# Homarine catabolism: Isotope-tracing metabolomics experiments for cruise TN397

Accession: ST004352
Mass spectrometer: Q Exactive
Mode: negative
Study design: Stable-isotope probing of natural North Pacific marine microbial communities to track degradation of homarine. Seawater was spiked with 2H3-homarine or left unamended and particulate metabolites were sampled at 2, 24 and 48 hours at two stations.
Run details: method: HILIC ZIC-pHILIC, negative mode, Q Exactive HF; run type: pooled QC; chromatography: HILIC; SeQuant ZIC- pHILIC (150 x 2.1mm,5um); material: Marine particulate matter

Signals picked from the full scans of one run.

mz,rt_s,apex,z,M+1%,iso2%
205.073,697,6.7e4,-,-,-
178.062,697,6.5e4,-,-,-
204.089,697,6.0e4,-,-,-
123.067,697,5.9e4,-,-,-
93.045,697,5.9e4,-,-,-
158.072,697,5.8e4,-,-,-
179.057,697,5.6e4,-,-,-
157.011,697,5.5e4,-,-,-
148.961,697,5.3e4,-,-,-
169.051,697,5.2e4,-,-,-
108.044,697,4.8e4,-,-,-
196.063,697,4.4e4,-,-,-
61.004,698,1.1e5,-,-,-
80.011,698,5.6e4,-,-,-
143.035,698,4.6e4,-,-,-
61.001,699,5.6e5,-,-,-
71.013,699,4.3e5,-,-,-
292.892,699,1.3e5,-,-,-
156.943,699,1.0e5,-,-,-
78.966,699,8.0e4,-,-,-
233.924,699,7.0e4,-,-,-
91.039,699,5.0e4,-,-,-
173.957,700,4.3e5,-,-,-
146.045,700,4.0e5,-,-,-
174.954,700,2.8e5,-,-,-
77.969,700,1.1e5,-,-,-
95.028,700,4.3e4,-,-,-
232.925,701,4.5e5,-,-,-
134.960,701,1.4e5,-,-,-
155.946,701,1.1e5,-,-,-
212.938,701,6.7e4,-,-,-
210.932,702,3.7e5,-,-,-
61.002,702,3.5e5,-,-,-
286.913,702,2.5e5,-,-,-
130.956,702,8.7e4,-,-,-
234.921,702,6.5e4,-,-,-
84.044,702,4.9e4,-,-,-
209.934,703,1.1e5,-,-,-
61.027,703,9.1e4,-,-,-
174.962,703,6.9e4,-,-,-
121.059,703,4.9e4,-,-,-
104.034,704,4.7e5,-,-,-
310.903,704,2.5e5,-,-,-
278.001,704,1.4e5,-,-,-
288.909,704,1.3e5,-,-,-
194.940,704,8.9e4,-,-,-
311.902,704,6.9e4,-,-,-
211.931,704,5.1e4,-,-,-
226.982,704,4.5e4,-,-,-
194.906,705,1.3e5,-,-,-
364.890,705,6.1e4,-,-,-
312.899,705,4.8e4,-,-,-
96.008,706,9.6e4,-,-,-
61.009,706,6.5e4,-,-,-
170.996,707,8.1e4,-,-,-
80.011,707,6.1e4,-,-,-
117.020,708,7.0e4,-,-,-
115.014,708,6.1e4,-,-,-
180.077,708,5.2e4,-,-,-
171.138,708,4.3e4,-,-,-
108.044,708,4.2e4,-,-,-
211.038,709,3.1e5,-,-,-
235.954,709,1.0e5,-,-,-
388.014,709,5.5e4,-,-,-
259.041,710,6.1e4,-,-,-
152.970,710,4.6e4,-,-,-
172.070,712,5.9e4,-,-,-
176.082,712,4.9e4,-,-,-
237.089,712,4.4e4,-,-,-
199.062,712,4.3e4,-,-,-
213.074,713,7.1e4,-,-,-
149.035,713,4.7e4,-,-,-
82.960,713,4.5e4,-,-,-
230.105,713,4.4e4,-,-,-
92.959,713,4.3e4,-,-,-
346.056,715,2.0e5,-,-,-
61.036,715,1.2e5,-,-,-
140.965,715,4.2e4,-,-,-
91.021,716,2.2e5,-,-,-
61.027,717,9.6e4,-,-,-
94.931,717,5.3e4,-,-,-
61.017,718,5.2e5,-,-,-
164.071,718,6.1e4,-,-,-
96.019,718,4.4e4,-,-,-
76.987,719,5.5e5,-,-,-
196.063,719,6.0e4,-,-,-
169.098,719,5.7e4,-,-,-
103.039,719,4.4e4,-,-,-
188.056,719,3.2e5,-,-,-
116.928,719,1.8e5,-,-,-
134.894,719,6.9e4,-,-,-
110.035,720,4.2e5,-,-,-
94.004,720,1.4e5,-,-,-
117.020,720,1.0e5,-,-,-
228.089,720,7.5e4,-,-,-
178.062,720,7.0e4,-,-,-
121.059,720,6.8e4,-,-,-
148.062,720,6.8e4,-,-,-
115.029,720,6.5e4,-,-,-
204.089,720,6.4e4,-,-,-
149.054,720,6.0e4,-,-,-
126.030,720,5.5e4,-,-,-
109.051,720,5.5e4,-,-,-
203.057,720,5.4e4,-,-,-
143.035,720,4.9e4,-,-,-
199.073,720,4.9e4,-,-,-
107.037,721,1.1e5,-,-,-
213.089,721,8.8e4,-,-,-
129.018,721,5.6e4,-,-,-
214.080,721,5.2e4,-,-,-
93.028,722,5.3e4,-,-,-
230.105,722,4.2e4,-,-,-
172.070,722,4.2e4,-,-,-
158.035,724,6.1e4,-,-,-
88.039,724,4.8e4,-,-,-
315.081,725,1.8e5,-,-,-
320.011,726,2.8e5,-,-,-
168.027,726,2.1e5,-,-,-
488.163,726,1.5e5,-,-,-
315.069,726,1.4e5,-,-,-
112.998,726,1.4e5,-,-,-
213.074,726,7.1e4,-,-,-
115.006,726,5.4e4,-,-,-
337.063,726,5.0e4,-,-,-
99.019,727,2.7e5,-,-,-
80.024,727,7.0e4,-,-,-
177.041,727,4.8e4,-,-,-
61.115,728,2.8e5,-,-,-
272.054,728,1.0e5,-,-,-
337.051,728,7.3e4,-,-,-
91.039,728,6.1e4,-,-,-
341.109,729,3.8e5,-,-,-
186.025,729,1.8e5,-,-,-
214.081,729,8.0e4,-,-,-
331.047,729,5.5e4,-,-,-
123.030,729,5.3e4,-,-,-
171.138,729,5.0e4,-,-,-
80.916,730,1.5e5,-,-,-
129.038,730,1.1e5,-,-,-
61.027,731,9.4e4,-,-,-
377.086,731,7.8e4,-,-,-
119.035,731,6.1e4,-,-,-
194.997,732,1.6e5,-,-,-
181.014,732,1.4e5,-,-,-
342.113,732,6.1e4,-,-,-
61.017,733,4.9e5,-,-,-
237.124,733,1.1e5,-,-,-
202.003,733,8.9e4,-,-,-
117.018,733,8.6e4,-,-,-
137.023,733,4.3e4,-,-,-
217.083,733,9.8e4,-,-,-
200.057,733,5.5e4,-,-,-
122.024,733,5.0e4,-,-,-
127.014,734,5.7e4,-,-,-
61.998,735,1.1e5,-,-,-
82.960,735,5.8e4,-,-,-
87.044,736,3.0e5,-,-,-
170.996,736,6.5e4,-,-,-
339.037,736,5.0e4,-,-,-
115.050,736,4.6e4,-,-,-
61.027,737,8.7e4,-,-,-
61.037,737,4.6e4,-,-,-
85.040,737,4.3e4,-,-,-
210.932,739,1.5e5,-,-,-
286.912,739,5.0e4,-,-,-
154.947,740,3.5e5,-,-,-
209.934,740,5.2e4,-,-,-
201.089,740,4.4e4,-,-,-
131.035,741,4.1e5,-,-,-
160.061,741,2.7e5,-,-,-
116.928,741,1.6e5,-,-,-
71.013,741,1.0e5,-,-,-
131.082,741,1.0e5,-,-,-
232.925,741,8.7e4,-,-,-
213.089,741,6.7e4,-,-,-
176.057,741,5.7e4,-,-,-
167.057,741,5.2e4,-,-,-
208.934,742,3.2e5,-,-,-
61.010,742,8.2e4,-,-,-
154.061,742,5.2e4,-,-,-
61.002,743,1.8e5,-,-,-
114.019,743,1.6e5,-,-,-
174.088,743,1.1e5,-,-,-
174.954,743,1.0e5,-,-,-
66.017,743,4.4e4,-,-,-
92.959,743,4.2e4,-,-,-
244.059,746,8.6e4,-,-,-
107.024,747,3.0e5,-,-,-
173.957,747,1.5e5,-,-,-
91.039,747,6.4e4,-,-,-
88.039,748,3.8e5,-,-,-
115.003,748,7.0e4,-,-,-
157.011,748,5.1e4,-,-,-
187.024,749,4.6e4,-,-,-
170.047,749,4.3e4,-,-,-
83.032,749,4.2e4,-,-,-
93.000,750,4.4e4,-,-,-
111.019,751,2.1e5,-,-,-
107.037,751,1.1e5,-,-,-
154.011,751,1.0e5,-,-,-
172.010,752,9.2e4,-,-,-
182.058,752,7.0e4,-,-,-
78.958,753,7.0e4,-,-,-
429.126,753,6.7e4,-,-,-
152.970,753,4.2e4,-,-,-
273.039,753,4.2e4,-,-,-
61.027,754,8.9e4,-,-,-
61.010,756,6.9e4,-,-,-
68.024,756,5.6e4,-,-,-
90.009,758,4.4e5,-,-,-
160.070,758,5.6e4,-,-,-
164.065,758,4.7e4,-,-,-
227.105,758,4.3e4,-,-,-
80.024,758,6.4e4,-,-,-
207.089,758,5.1e4,-,-,-
215.094,758,4.3e4,-,-,-
133.984,758,4.3e4,-,-,-
80.011,759,5.8e4,-,-,-
99.055,759,5.5e4,-,-,-
220.084,759,5.0e4,-,-,-
203.057,759,5.0e4,-,-,-
84.008,760,2.4e5,-,-,-
117.020,760,1.1e5,-,-,-
306.050,760,7.3e4,-,-,-
239.105,760,6.7e4,-,-,-
170.047,760,5.5e4,-,-,-
135.038,760,4.7e4,-,-,-
61.002,761,3.9e5,-,-,-
217.073,761,4.9e4,-,-,-
185.046,761,4.2e4,-,-,-
134.046,764,6.2e4,-,-,-
193.072,765,1.4e5,-,-,-
141.066,765,5.4e4,-,-,-
245.115,765,4.8e4,-,-,-
134.960,766,1.0e5,-,-,-
218.105,766,5.0e4,-,-,-
111.055,767,3.9e5,-,-,-
137.071,767,6.1e4,-,-,-
124.059,767,5.9e4,-,-,-
135.970,767,5.1e4,-,-,-
165.019,768,1.3e5,-,-,-
199.074,768,7.9e4,-,-,-
125.071,768,6.4e4,-,-,-
61.010,768,6.1e4,-,-,-
191.093,769,9.6e4,-,-,-
187.073,769,6.6e4,-,-,-
211.074,769,6.4e4,-,-,-
114.055,769,4.7e4,-,-,-
118.004,769,4.7e4,-,-,-
129.018,770,1.0e5,-,-,-
237.089,770,8.5e4,-,-,-
165.041,770,7.5e4,-,-,-
92.013,770,6.3e4,-,-,-
218.068,770,5.1e4,-,-,-
215.069,770,4.9e4,-,-,-
113.023,770,4.6e4,-,-,-
156.041,770,4.4e4,-,-,-
104.024,771,1.3e5,-,-,-
214.081,771,6.6e4,-,-,-
171.006,772,3.9e5,-,-,-
138.066,772,3.6e5,-,-,-
98.035,772,1.6e5,-,-,-
153.030,772,6.0e4,-,-,-
207.089,772,5.9e4,-,-,-
99.055,772,5.4e4,-,-,-
103.039,772,5.3e4,-,-,-
133.984,772,4.5e4,-,-,-
121.040,773,3.7e5,-,-,-
216.089,773,1.7e5,-,-,-
243.100,773,8.1e4,-,-,-
115.050,773,8.0e4,-,-,-
185.046,773,7.6e4,-,-,-
123.030,773,7.2e4,-,-,-
164.057,773,6.6e4,-,-,-
126.019,773,6.0e4,-,-,-
168.077,773,5.8e4,-,-,-
187.081,773,5.4e4,-,-,-
227.105,773,5.4e4,-,-,-
136.014,773,5.0e4,-,-,-
134.054,773,4.9e4,-,-,-
213.074,773,6.8e4,-,-,-
141.030,773,6.0e4,-,-,-
73.028,774,2.8e5,-,-,-
61.027,774,8.9e4,-,-,-
119.043,774,5.0e4,-,-,-
133.040,775,2.4e5,-,-,-
158.055,775,6.1e4,-,-,-
172.070,775,6.1e4,-,-,-
203.057,775,6.0e4,-,-,-
107.060,775,5.4e4,-,-,-
606.076,775,4.9e4,-,-,-
215.094,775,4.3e4,-,-,-
92.032,776,1.4e5,-,-,-
93.019,776,5.8e4,-,-,-
103.029,776,5.3e4,-,-,-
231.099,776,4.9e4,-,-,-
143.071,776,4.6e4,-,-,-
160.070,776,4.2e4,-,-,-
107.024,777,5.0e5,-,-,-
166.062,777,1.6e5,-,-,-
61.004,777,1.0e5,-,-,-
119.048,777,6.3e4,-,-,-
85.003,777,6.1e4,-,-,-
217.073,777,5.8e4,-,-,-
149.035,777,5.5e4,-,-,-
176.065,777,4.8e4,-,-,-
98.024,778,3.8e5,-,-,-
164.046,778,1.7e5,-,-,-
165.078,778,1.4e5,-,-,-
107.037,778,1.4e5,-,-,-
191.057,778,1.1e5,-,-,-
99.008,778,8.0e4,-,-,-
108.032,778,6.3e4,-,-,-
255.100,778,5.3e4,-,-,-
127.014,778,5.2e4,-,-,-
69.008,779,3.8e5,-,-,-
125.035,779,3.3e5,-,-,-
84.019,779,2.3e5,-,-,-
140.046,779,1.7e5,-,-,-
100.039,779,1.6e5,-,-,-
94.004,779,1.4e5,-,-,-
341.109,779,1.3e5,-,-,-
275.125,779,1.2e5,-,-,-
115.014,779,1.1e5,-,-,-
94.040,779,1.1e5,-,-,-
116.034,779,9.0e4,-,-,-
242.105,779,7.2e4,-,-,-
61.010,779,5.7e4,-,-,-
109.003,779,5.4e4,-,-,-
80.916,780,1.7e5,-,-,-
171.139,780,4.9e4,-,-,-
205.160,781,5.8e4,-,-,-
167.997,782,1.5e5,-,-,-
323.029,782,1.2e5,-,-,-
241.085,782,6.7e4,-,-,-
168.041,782,6.2e4,-,-,-
145.013,784,5.6e5,-,-,-
101.023,784,2.7e5,-,-,-
214.081,784,8.8e4,-,-,-
122.054,784,6.7e4,-,-,-
201.089,784,4.7e4,-,-,-
167.057,785,8.4e4,-,-,-
96.044,785,7.8e4,-,-,-
69.016,785,6.1e4,-,-,-
158.055,785,5.9e4,-,-,-
76.003,785,2.8e5,-,-,-
104.024,785,1.7e5,-,-,-
61.027,785,1.0e5,-,-,-
276.989,785,5.3e4,-,-,-
115.006,786,9.3e4,-,-,-
97.003,786,8.1e4,-,-,-
112.051,786,6.0e4,-,-,-
177.040,787,3.6e5,-,-,-
159.030,787,1.1e5,-,-,-
415.146,787,1.0e5,-,-,-
139.062,788,6.0e4,-,-,-
154.061,789,9.5e4,-,-,-
61.027,789,8.7e4,-,-,-
66.017,789,7.9e4,-,-,-
199.062,789,6.9e4,-,-,-
123.038,789,6.5e4,-,-,-
114.055,789,5.9e4,-,-,-
100.998,789,4.6e4,-,-,-
183.951,790,4.2e4,-,-,-
80.011,791,6.0e4,-,-,-
61.017,792,4.7e5,-,-,-
135.970,792,4.4e4,-,-,-
84.044,793,7.6e4,-,-,-
151.070,793,5.5e4,-,-,-
117.020,794,1.2e5,-,-,-
93.045,794,1.2e5,-,-,-
122.071,794,8.6e4,-,-,-
178.073,794,7.6e4,-,-,-
117.091,794,4.7e4,-,-,-
183.067,795,1.2e5,-,-,-
214.081,795,5.5e4,-,-,-
172.070,796,8.1e4,-,-,-
215.094,796,5.6e4,-,-,-
192.078,796,5.3e4,-,-,-
242.105,796,5.1e4,-,-,-
95.060,797,9.9e4,-,-,-
88.039,797,4.8e4,-,-,-
180.958,799,7.1e4,-,-,-
85.003,799,6.9e4,-,-,-
207.088,799,6.8e4,-,-,-
168.077,799,4.9e4,-,-,-
88.003,800,1.5e5,-,-,-
333.060,800,7.9e4,-,-,-
83.032,800,6.1e4,-,-,-
114.055,800,4.9e4,-,-,-
169.051,802,9.5e4,-,-,-
170.047,802,5.7e4,-,-,-
96.056,803,2.9e5,-,-,-
146.072,803,2.8e5,-,-,-
225.089,803,1.1e5,-,-,-
176.057,803,8.7e4,-,-,-
172.051,803,6.5e4,-,-,-
218.105,803,5.9e4,-,-,-
197.083,803,4.6e4,-,-,-
93.008,804,5.8e5,-,-,-
